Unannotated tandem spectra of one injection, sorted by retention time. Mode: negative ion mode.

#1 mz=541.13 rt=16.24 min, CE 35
161.08 (I=13)
161.96 (I=3)
178.98 (I=12)
198.99 (I=15)
221.05 (I=6)
222.87 (I=3)
280.98 (I=3)
323.24 (I=4)
340.85 (I=25)
341.80 (I=5)
378.41 (I=4)
383.17 (I=14)
384.38 (I=2)
420.90 (I=3)
424.98 (I=19)
425.94 (I=8)
427.14 (I=3)
442.96 (I=9)
443.95 (I=2)
451.01 (I=3)
481.18 (I=5)
483.30 (I=3)
503.18 (I=100)
504.23 (I=45)
505.08 (I=22)

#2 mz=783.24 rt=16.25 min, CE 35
280.76 (I=7)
322.92 (I=3)
340.99 (I=18)
383.30 (I=15)
424.99 (I=5)
441.12 (I=4)
442.66 (I=7)
502.43 (I=2)
503.06 (I=22)
545.18 (I=30)
587.18 (I=30)
604.36 (I=3)
604.99 (I=15)
665.17 (I=100)
765.12 (I=7)

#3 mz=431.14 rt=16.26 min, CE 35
128.93 (I=2)
142.91 (I=4)
150.95 (I=2)
160.99 (I=78)
178.45 (I=2)
179.05 (I=23)
220.95 (I=4)
243.04 (I=4)
251.13 (I=18)
256.98 (I=4)
262.84 (I=4)
280.93 (I=23)
291.09 (I=2)
299.09 (I=6)
305.12 (I=16)
311.05 (I=5)
314.87 (I=2)
323.14 (I=2)
340.99 (I=100)
342.94 (I=3)
363.05 (I=5)
371.00 (I=11)
373.11 (I=4)
385.09 (I=4)
394.87 (I=7)
413.14 (I=6)

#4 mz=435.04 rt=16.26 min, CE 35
146.82 (I=13)
177.04 (I=7)
180.97 (I=21)
206.88 (I=6)
217.13 (I=10)
254.85 (I=12)
262.04 (I=7)
279.09 (I=11)
285.18 (I=29)
295.02 (I=58)
301.29 (I=15)
317.11 (I=100)
319.18 (I=6)
322.27 (I=32)
322.96 (I=16)
335.16 (I=91)
344.83 (I=31)
357.01 (I=7)
366.65 (I=11)
375.11 (I=8)
376.20 (I=14)
389.31 (I=36)
398.34 (I=18)
399.00 (I=76)
416.86 (I=38)

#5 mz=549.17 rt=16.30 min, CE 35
161.12 (I=23)
502.52 (I=30)
503.31 (I=100)

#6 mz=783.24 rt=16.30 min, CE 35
340.88 (I=19)
383.13 (I=5)
424.91 (I=9)
441.09 (I=3)
442.87 (I=14)
502.97 (I=38)
545.26 (I=16)
587.18 (I=23)
604.87 (I=15)
625.33 (I=3)
665.08 (I=100)
723.38 (I=3)
747.29 (I=3)

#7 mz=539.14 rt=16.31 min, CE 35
161.08 (I=8)
161.97 (I=5)
178.94 (I=11)
198.97 (I=18)
221.11 (I=4)
232.99 (I=2)
262.78 (I=4)
280.96 (I=7)
341.01 (I=17)
341.99 (I=2)
378.97 (I=8)
383.20 (I=12)
385.12 (I=3)
420.71 (I=4)
425.02 (I=19)
426.32 (I=4)
427.23 (I=4)
443.01 (I=10)
445.13 (I=3)
481.09 (I=6)
483.36 (I=5)
503.23 (I=100)
504.27 (I=22)
505.19 (I=23)

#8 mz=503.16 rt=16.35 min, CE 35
160.88 (I=21)
178.88 (I=91)
188.84 (I=6)
195.24 (I=5)
221.11 (I=57)
223.06 (I=19)
250.88 (I=3)
263.07 (I=7)
276.62 (I=7)
280.92 (I=51)
299.23 (I=5)
323.06 (I=55)
336.99 (I=20)
341.10 (I=71)
346.24 (I=9)
368.88 (I=9)
377.31 (I=17)
383.01 (I=34)
385.21 (I=68)
396.51 (I=49)
401.81 (I=28)
414.12 (I=16)
419.20 (I=14)
424.66 (I=7)
434.96 (I=24)
438.70 (I=5)
443.05 (I=100)
445.32 (I=4)
446.19 (I=7)
447.07 (I=5)
456.88 (I=62)
459.34 (I=9)
464.93 (I=21)
467.09 (I=80)
483.18 (I=8)
486.12 (I=6)

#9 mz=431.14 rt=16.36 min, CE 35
143.09 (I=6)
148.94 (I=4)
160.97 (I=98)
178.93 (I=45)
221.12 (I=8)
239.05 (I=5)
250.56 (I=5)
267.90 (I=4)
269.27 (I=3)
279.23 (I=12)
280.86 (I=23)
304.56 (I=2)
305.22 (I=4)
311.13 (I=12)
313.09 (I=10)
314.96 (I=5)
323.11 (I=3)
330.83 (I=6)
341.04 (I=100)
353.09 (I=2)
363.17 (I=3)
371.06 (I=37)
371.98 (I=3)
372.90 (I=6)
385.23 (I=5)
395.17 (I=12)

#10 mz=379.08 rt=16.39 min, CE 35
112.97 (I=4)
142.87 (I=5)
160.99 (I=100)
162.04 (I=20)
163.18 (I=3)
179.00 (I=45)
179.95 (I=5)
180.92 (I=2)
198.92 (I=6)
217.13 (I=3)
221.11 (I=12)
259.14 (I=2)
262.98 (I=11)
280.82 (I=33)
281.89 (I=6)
288.99 (I=5)
291.16 (I=2)
311.04 (I=4)
321.14 (I=8)
335.22 (I=3)
341.05 (I=44)
342.04 (I=14)
343.14 (I=16)
361.06 (I=6)

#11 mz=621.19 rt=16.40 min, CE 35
178.95 (I=12)
235.29 (I=7)
261.30 (I=25)
262.71 (I=22)
279.01 (I=71)
280.21 (I=100)
281.88 (I=27)
323.21 (I=14)
330.10 (I=8)
340.98 (I=52)
341.95 (I=37)
383.30 (I=25)
384.17 (I=75)
425.41 (I=22)
426.15 (I=15)
442.35 (I=6)
442.98 (I=24)
443.94 (I=64)
459.75 (I=5)
472.30 (I=11)
485.94 (I=22)
489.51 (I=9)
503.19 (I=87)
504.39 (I=44)
505.02 (I=14)
511.53 (I=7)
526.20 (I=9)
548.68 (I=11)
549.74 (I=8)
561.95 (I=10)
564.61 (I=10)
576.05 (I=22)
577.07 (I=8)
578.58 (I=29)
603.69 (I=35)
604.36 (I=9)

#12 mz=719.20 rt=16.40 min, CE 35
214.27 (I=44)
215.04 (I=20)
340.50 (I=33)
377.35 (I=75)
399.09 (I=87)
497.30 (I=16)
510.71 (I=97)
538.98 (I=39)
561.25 (I=40)
593.04 (I=47)
599.19 (I=48)
604.44 (I=16)
650.74 (I=15)
659.33 (I=47)
660.75 (I=47)
672.79 (I=70)
675.37 (I=54)
681.20 (I=93)
683.01 (I=100)
700.60 (I=76)

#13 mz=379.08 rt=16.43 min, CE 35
112.94 (I=3)
142.99 (I=7)
148.95 (I=4)
161.01 (I=100)
162.07 (I=12)
162.95 (I=4)
178.91 (I=34)
179.91 (I=3)
181.02 (I=3)
198.99 (I=3)
221.11 (I=9)
250.61 (I=3)
259.00 (I=3)
262.83 (I=11)
280.89 (I=21)
281.89 (I=4)
283.04 (I=2)
288.71 (I=3)
311.02 (I=8)
321.16 (I=8)
323.05 (I=2)
341.12 (I=46)
342.18 (I=13)
343.12 (I=13)

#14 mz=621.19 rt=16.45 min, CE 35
179.03 (I=9)
222.14 (I=12)
233.22 (I=3)
260.91 (I=5)
279.02 (I=60)
280.18 (I=75)
281.14 (I=8)
319.16 (I=3)
327.25 (I=4)
341.16 (I=38)
342.09 (I=5)
383.82 (I=21)
425.03 (I=15)
426.14 (I=14)
442.62 (I=15)
444.19 (I=35)
501.91 (I=4)
503.24 (I=100)
504.17 (I=53)
506.47 (I=14)
522.04 (I=16)
529.39 (I=5)
586.12 (I=12)
604.42 (I=5)

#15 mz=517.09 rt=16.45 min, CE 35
174.78 (I=63)
179.21 (I=17)
268.81 (I=15)
275.34 (I=7)
301.17 (I=16)
336.76 (I=3)
357.47 (I=11)
361.15 (I=7)
374.09 (I=6)
390.60 (I=8)
395.02 (I=3)
396.85 (I=5)
401.66 (I=5)
416.11 (I=15)
421.01 (I=4)
423.77 (I=7)
441.04 (I=9)
443.14 (I=18)
449.39 (I=3)
450.15 (I=5)
470.92 (I=14)
473.02 (I=6)
473.85 (I=8)
479.16 (I=25)
481.13 (I=100)
485.48 (I=11)
499.00 (I=22)

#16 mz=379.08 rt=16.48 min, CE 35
112.84 (I=4)
142.85 (I=7)
161.03 (I=100)
162.03 (I=13)
163.02 (I=4)
179.00 (I=47)
180.00 (I=5)
198.86 (I=5)
221.11 (I=10)
258.95 (I=3)
262.86 (I=11)
263.98 (I=2)
280.91 (I=26)
281.90 (I=5)
288.99 (I=3)
310.98 (I=4)
321.04 (I=4)
323.26 (I=3)
341.06 (I=46)
342.09 (I=14)
342.92 (I=9)
361.12 (I=3)

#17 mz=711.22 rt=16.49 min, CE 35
301.17 (I=3)
368.89 (I=13)
425.18 (I=3)
461.27 (I=7)
502.91 (I=25)
505.12 (I=2)
545.33 (I=2)
582.97 (I=4)
592.98 (I=17)
594.93 (I=3)
604.77 (I=5)
634.60 (I=5)
636.84 (I=9)
650.73 (I=3)
661.35 (I=10)
665.14 (I=100)
672.84 (I=3)
675.20 (I=4)

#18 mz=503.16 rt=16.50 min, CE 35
160.96 (I=49)
179.05 (I=37)
219.22 (I=15)
221.04 (I=44)
233.15 (I=20)
250.25 (I=8)
250.98 (I=10)
263.25 (I=18)
273.11 (I=24)
277.11 (I=7)
321.87 (I=11)
323.22 (I=76)
329.08 (I=47)
341.18 (I=32)
361.05 (I=13)
363.10 (I=16)
370.91 (I=9)
383.24 (I=6)
384.04 (I=7)
385.29 (I=100)
396.64 (I=25)
419.31 (I=6)
425.10 (I=19)
441.37 (I=15)
443.31 (I=19)
444.95 (I=13)
456.87 (I=35)
457.82 (I=8)
465.18 (I=18)
467.11 (I=55)
474.66 (I=7)
476.02 (I=8)
485.36 (I=8)

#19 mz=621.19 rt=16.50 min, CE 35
178.98 (I=22)
179.68 (I=5)
250.60 (I=5)
259.26 (I=9)
261.02 (I=7)
263.08 (I=10)
264.28 (I=7)
279.08 (I=100)
279.90 (I=32)
281.36 (I=34)
282.10 (I=13)
323.91 (I=6)
334.27 (I=5)
340.93 (I=76)
341.73 (I=32)
383.33 (I=14)
384.13 (I=40)
424.74 (I=34)
426.10 (I=23)
443.03 (I=14)
443.96 (I=29)
459.28 (I=7)
495.67 (I=9)
500.91 (I=8)
503.17 (I=47)
504.40 (I=14)
505.33 (I=29)
515.68 (I=6)
520.67 (I=13)
546.10 (I=15)
559.93 (I=19)
563.35 (I=5)
577.37 (I=15)
585.83 (I=12)
591.96 (I=18)
604.35 (I=10)

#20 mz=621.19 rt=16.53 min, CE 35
221.05 (I=2)
232.96 (I=11)
234.98 (I=3)
260.75 (I=3)
262.73 (I=5)
279.02 (I=100)
280.84 (I=3)
322.89 (I=4)
341.07 (I=64)
383.14 (I=28)
412.85 (I=4)
424.47 (I=7)
425.13 (I=30)
431.28 (I=3)
443.00 (I=18)
463.02 (I=3)
487.16 (I=7)
503.07 (I=75)
531.36 (I=3)
549.43 (I=6)
561.10 (I=5)
565.35 (I=3)
575.06 (I=10)
576.42 (I=6)
577.13 (I=2)
582.89 (I=3)
584.83 (I=10)

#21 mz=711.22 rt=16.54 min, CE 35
280.25 (I=2)
311.16 (I=4)
368.97 (I=23)
383.52 (I=3)
428.95 (I=3)
429.90 (I=5)
502.89 (I=7)
545.22 (I=7)
593.44 (I=3)
626.79 (I=3)
654.20 (I=3)
665.14 (I=100)
692.88 (I=4)

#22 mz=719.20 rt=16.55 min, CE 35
212.80 (I=13)
214.86 (I=36)
250.83 (I=17)
298.91 (I=22)
341.24 (I=18)
377.16 (I=79)
399.17 (I=34)
401.05 (I=12)
436.52 (I=22)
482.83 (I=34)
518.98 (I=24)
524.99 (I=39)
527.01 (I=28)
537.00 (I=24)
599.40 (I=28)
630.12 (I=19)
642.98 (I=23)
656.69 (I=88)
659.20 (I=100)
673.21 (I=66)
681.09 (I=72)
683.23 (I=97)

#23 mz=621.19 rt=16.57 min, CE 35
178.85 (I=3)
250.88 (I=3)
275.00 (I=2)
279.01 (I=100)
281.03 (I=11)
340.50 (I=10)
341.15 (I=31)
383.17 (I=24)
425.07 (I=29)
442.93 (I=21)
484.91 (I=2)
500.86 (I=3)
503.03 (I=56)
506.25 (I=3)
511.41 (I=3)
557.38 (I=4)
560.88 (I=6)
574.69 (I=8)
582.97 (I=5)
584.99 (I=6)

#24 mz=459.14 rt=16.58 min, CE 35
161.25 (I=18)
183.17 (I=25)
237.20 (I=15)
279.17 (I=22)
280.96 (I=66)
296.98 (I=25)
302.43 (I=65)
305.09 (I=33)
323.41 (I=34)
340.73 (I=68)
341.33 (I=12)
342.89 (I=12)
387.03 (I=32)
397.19 (I=53)
399.06 (I=48)
401.13 (I=88)
413.15 (I=73)
417.55 (I=57)
423.06 (I=100)
424.19 (I=7)
427.06 (I=11)

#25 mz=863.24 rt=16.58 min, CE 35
323.27 (I=2)
341.06 (I=5)
425.11 (I=3)
442.90 (I=4)
503.07 (I=10)
521.07 (I=3)
545.22 (I=4)
587.18 (I=5)
605.18 (I=6)
665.02 (I=32)
701.11 (I=2)
707.19 (I=13)
743.14 (I=3)
749.19 (I=9)
766.97 (I=4)
803.08 (I=3)
827.18 (I=100)

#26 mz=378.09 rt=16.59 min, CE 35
118.73 (I=2)
130.77 (I=2)
143.01 (I=6)
144.03 (I=6)
161.08 (I=100)
162.04 (I=31)
178.39 (I=5)
179.04 (I=26)
180.06 (I=20)
220.90 (I=4)
222.04 (I=5)
245.24 (I=3)
262.82 (I=16)
264.04 (I=6)
280.89 (I=11)
281.95 (I=15)
309.98 (I=4)
322.91 (I=2)
324.07 (I=3)
334.10 (I=3)
341.15 (I=40)
342.10 (I=46)
358.97 (I=4)

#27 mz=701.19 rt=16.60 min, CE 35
199.16 (I=3)
281.08 (I=3)
340.88 (I=22)
341.93 (I=6)
343.01 (I=2)
360.96 (I=8)
383.26 (I=15)
384.23 (I=5)
385.08 (I=2)
424.53 (I=3)
425.13 (I=8)
442.98 (I=10)
503.09 (I=14)
504.19 (I=9)
505.13 (I=5)
541.16 (I=3)
545.29 (I=25)
546.12 (I=7)
547.08 (I=4)
582.08 (I=2)
583.05 (I=5)
587.08 (I=19)
588.61 (I=4)
589.32 (I=7)
605.20 (I=5)
606.16 (I=7)
607.00 (I=5)
613.70 (I=6)
649.06 (I=2)
657.43 (I=4)
665.25 (I=100)
666.29 (I=47)
667.26 (I=22)

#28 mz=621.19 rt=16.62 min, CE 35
179.17 (I=5)
234.98 (I=3)
263.01 (I=6)
279.04 (I=100)
281.02 (I=3)
341.03 (I=27)
383.32 (I=13)
424.98 (I=17)
442.88 (I=16)
501.14 (I=4)
503.13 (I=47)
504.55 (I=3)
521.89 (I=2)

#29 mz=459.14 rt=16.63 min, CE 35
135.01 (I=48)
160.85 (I=75)
179.18 (I=19)
239.31 (I=23)
263.12 (I=22)
279.04 (I=20)
280.83 (I=10)
297.16 (I=40)
307.25 (I=37)
310.99 (I=43)
326.92 (I=20)
343.00 (I=40)
347.19 (I=50)
358.94 (I=100)
367.32 (I=23)
370.89 (I=38)
383.06 (I=45)
391.13 (I=20)
395.16 (I=25)
398.88 (I=16)
413.01 (I=69)
421.10 (I=19)
423.18 (I=47)
428.47 (I=27)
440.96 (I=31)

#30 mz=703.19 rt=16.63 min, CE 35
262.88 (I=3)
280.95 (I=3)
323.08 (I=4)
341.09 (I=14)
342.21 (I=5)
361.00 (I=8)
379.11 (I=5)
383.22 (I=16)
425.24 (I=6)
426.04 (I=7)
427.27 (I=2)
443.08 (I=8)
444.31 (I=2)
445.10 (I=4)
503.06 (I=16)
503.88 (I=3)
541.16 (I=6)
545.25 (I=22)
546.23 (I=9)
547.21 (I=6)
576.76 (I=5)
584.93 (I=4)
586.97 (I=18)
588.29 (I=10)
605.05 (I=7)
606.55 (I=2)
642.10 (I=4)
645.39 (I=2)
665.15 (I=100)
666.24 (I=47)
667.23 (I=22)

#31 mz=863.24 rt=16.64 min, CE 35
323.20 (I=2)
340.89 (I=14)
358.56 (I=2)
383.14 (I=3)
424.86 (I=4)
442.64 (I=4)
502.93 (I=18)
520.84 (I=3)
545.29 (I=17)
587.22 (I=4)
604.74 (I=5)
647.40 (I=4)
665.03 (I=38)
701.19 (I=4)
707.20 (I=22)
743.03 (I=6)
748.99 (I=15)
767.18 (I=4)
827.24 (I=100)

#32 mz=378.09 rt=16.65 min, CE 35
112.99 (I=5)
124.89 (I=2)
143.06 (I=13)
160.98 (I=100)
161.99 (I=62)
178.28 (I=7)
178.92 (I=38)
180.03 (I=21)
198.04 (I=7)
215.10 (I=7)
221.09 (I=2)
222.19 (I=5)
238.37 (I=3)
258.13 (I=2)
258.94 (I=5)
262.04 (I=4)
263.05 (I=20)
264.14 (I=8)
280.97 (I=19)
281.90 (I=25)
287.93 (I=2)
341.42 (I=42)
342.14 (I=34)

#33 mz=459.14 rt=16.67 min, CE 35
160.99 (I=40)
178.71 (I=10)
206.27 (I=7)
237.29 (I=57)
278.88 (I=26)
280.98 (I=39)
297.08 (I=31)
311.07 (I=24)
321.01 (I=16)
324.52 (I=10)
325.19 (I=54)
337.08 (I=37)
340.84 (I=100)
358.96 (I=46)
360.34 (I=21)
368.93 (I=13)
384.53 (I=18)
392.26 (I=11)
401.06 (I=11)
413.33 (I=30)
415.07 (I=50)
416.18 (I=9)
421.22 (I=29)
423.14 (I=35)
440.97 (I=27)

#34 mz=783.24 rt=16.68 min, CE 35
281.09 (I=4)
340.80 (I=11)
383.07 (I=9)
424.85 (I=5)
441.12 (I=6)
442.93 (I=8)
484.77 (I=2)
502.66 (I=12)
503.31 (I=9)
545.28 (I=15)
587.25 (I=20)
604.93 (I=8)
647.16 (I=2)
665.20 (I=100)

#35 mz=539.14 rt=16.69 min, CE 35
161.03 (I=19)
162.05 (I=3)
179.00 (I=12)
198.96 (I=16)
221.06 (I=5)
280.95 (I=8)
341.02 (I=26)
341.94 (I=8)
343.17 (I=6)
361.20 (I=3)
379.20 (I=8)
383.18 (I=18)
384.27 (I=4)
421.24 (I=2)
424.91 (I=15)
425.73 (I=5)
427.29 (I=3)
442.74 (I=8)
444.14 (I=4)
481.05 (I=7)
483.37 (I=2)
503.19 (I=100)
504.21 (I=68)
505.22 (I=26)

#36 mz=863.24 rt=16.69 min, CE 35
383.22 (I=5)
442.96 (I=3)
502.85 (I=12)
545.25 (I=8)
586.85 (I=3)
604.93 (I=7)
665.15 (I=18)
701.26 (I=5)
707.23 (I=16)
743.20 (I=5)
749.10 (I=4)
827.29 (I=100)

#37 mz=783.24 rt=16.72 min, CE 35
262.97 (I=4)
323.14 (I=2)
340.32 (I=4)
341.05 (I=17)
383.11 (I=11)
425.03 (I=4)
441.06 (I=8)
442.99 (I=10)
502.50 (I=13)
503.12 (I=19)
545.18 (I=26)
587.21 (I=23)
604.49 (I=4)
605.16 (I=8)
665.08 (I=100)
737.98 (I=2)
745.33 (I=3)

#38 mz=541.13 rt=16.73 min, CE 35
161.02 (I=14)
178.89 (I=7)
196.96 (I=3)
198.91 (I=16)
221.22 (I=4)
263.06 (I=2)
280.87 (I=4)
323.18 (I=3)
340.95 (I=19)
342.92 (I=4)
379.08 (I=10)
383.21 (I=16)
420.91 (I=2)
424.97 (I=20)
426.05 (I=4)
427.06 (I=3)
442.90 (I=10)
444.16 (I=2)
480.98 (I=12)
483.30 (I=5)
503.17 (I=100)
504.27 (I=29)
505.19 (I=24)

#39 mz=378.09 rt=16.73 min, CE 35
114.14 (I=3)
126.05 (I=3)
142.93 (I=11)
143.90 (I=4)
160.98 (I=100)
162.00 (I=83)
179.02 (I=44)
179.98 (I=25)
198.27 (I=4)
215.33 (I=4)
220.98 (I=16)
221.96 (I=3)
258.18 (I=2)
259.14 (I=8)
260.18 (I=2)
262.86 (I=10)
263.91 (I=14)
280.87 (I=18)
282.00 (I=30)
287.96 (I=7)
305.03 (I=2)
306.12 (I=4)
320.11 (I=5)
323.34 (I=2)
334.92 (I=3)
340.33 (I=10)
341.36 (I=36)
342.11 (I=92)
360.22 (I=5)

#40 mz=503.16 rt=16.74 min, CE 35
142.91 (I=15)
161.07 (I=10)
162.79 (I=4)
179.00 (I=98)
199.13 (I=8)
203.11 (I=6)
221.01 (I=54)
263.13 (I=5)
274.94 (I=5)
276.97 (I=20)
281.00 (I=6)
323.09 (I=100)
337.23 (I=13)
341.00 (I=94)
347.03 (I=12)
368.94 (I=3)
377.22 (I=10)
383.06 (I=14)
385.24 (I=86)
385.85 (I=4)
396.40 (I=6)
425.16 (I=12)
429.12 (I=3)
434.48 (I=11)
443.20 (I=3)
445.07 (I=18)
456.96 (I=44)
459.36 (I=14)
467.20 (I=29)
472.96 (I=14)
483.32 (I=4)
484.26 (I=42)

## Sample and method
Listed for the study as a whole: food metagenome, blank sample
MS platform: LTQ-FT (Thermo Fisher Scientific)
Sample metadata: organism: food metagenome; food: Bread
Project: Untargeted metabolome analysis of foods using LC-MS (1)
